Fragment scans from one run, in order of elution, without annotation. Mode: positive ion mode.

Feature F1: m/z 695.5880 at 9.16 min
ProductMz: 309.239 327.251 369.351 407.290 579.533 580.537 695.586
int: 0.04 0.08 0.12 0.01 0.02 0.55 1.00

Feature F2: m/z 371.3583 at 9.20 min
ProductMz: 114.955 116.968 134.979 147.120 149.125 152.989 159.019 162.134 176.150 184.856 195.036 266.997 268.945 295.002 310.996 329.006 329.036 339.045 353.043 371.359
int: 0.03 0.51 0.07 0.02 0.03 0.05 0.03 0.04 0.02 0.08 1.00 0.04 0.11 0.05 0.11 0.33 0.02 0.02 0.06 0.62

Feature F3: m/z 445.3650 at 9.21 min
ProductMz: 95.088 116.973 146.874 147.065 163.150 165.057 165.088 341.018 403.358 427.356 429.078 445.365
int: 0.01 0.02 0.01 0.07 0.03 0.05 0.05 0.25 0.05 0.15 0.07 1.00

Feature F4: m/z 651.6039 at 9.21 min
ProductMz: 149.131 651.603
int: 0.02 1.00

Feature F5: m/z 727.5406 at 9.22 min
ProductMz: 369.341 727.544
int: 0.02 1.00

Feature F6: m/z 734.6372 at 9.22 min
ProductMz: 184.066 184.072 365.206 366.215 369.350 399.014 461.364 671.580 734.641
int: 0.02 0.15 0.06 0.06 0.56 0.03 0.09 0.28 1.00

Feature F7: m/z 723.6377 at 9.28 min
ProductMz: 59.064 59.085 309.050 423.391 452.222 495.263 540.466 551.334 607.389 625.519 663.455 664.464 700.663 706.493 721.344 723.640
int: 0.15 0.01 0.01 0.01 0.01 0.01 0.01 0.02 0.02 0.01 0.04 0.01 0.03 0.01 0.01 1.00

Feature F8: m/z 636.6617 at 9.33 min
ProductMz: 268.192 268.300 286.312 368.385 368.399 601.512 618.649 618.681 634.637 636.661
int: 0.02 0.32 0.07 0.05 0.05 0.03 0.36 0.01 0.02 1.00

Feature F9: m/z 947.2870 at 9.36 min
ProductMz: 59.065 947.282
int: 0.03 1.00

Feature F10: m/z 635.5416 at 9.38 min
ProductMz: 195.033 217.024 267.195 383.307 441.290 441.306
int: 0.05 0.44 1.00 0.36 0.39 0.15

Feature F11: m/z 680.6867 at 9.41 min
ProductMz: 284.299 294.312 295.223 298.307 302.304 312.331 369.351 551.327 607.389 644.661 662.681 663.452 663.471 663.582 680.689
int: 0.04 0.03 0.04 0.05 0.02 0.02 0.21 0.05 0.05 0.03 0.90 0.13 0.04 0.06 1.00

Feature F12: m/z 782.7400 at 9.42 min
ProductMz: 124.999 184.073 236.236 264.269 502.496 599.501 723.496 723.538 747.621 782.737
int: 0.01 0.45 0.03 0.18 0.13 0.04 0.04 0.01 0.02 1.00

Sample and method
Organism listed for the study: Homo sapiens/Rattus norvegicus
Study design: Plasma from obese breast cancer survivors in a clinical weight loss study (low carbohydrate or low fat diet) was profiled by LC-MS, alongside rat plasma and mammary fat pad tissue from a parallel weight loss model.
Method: QTOF positive mode
Data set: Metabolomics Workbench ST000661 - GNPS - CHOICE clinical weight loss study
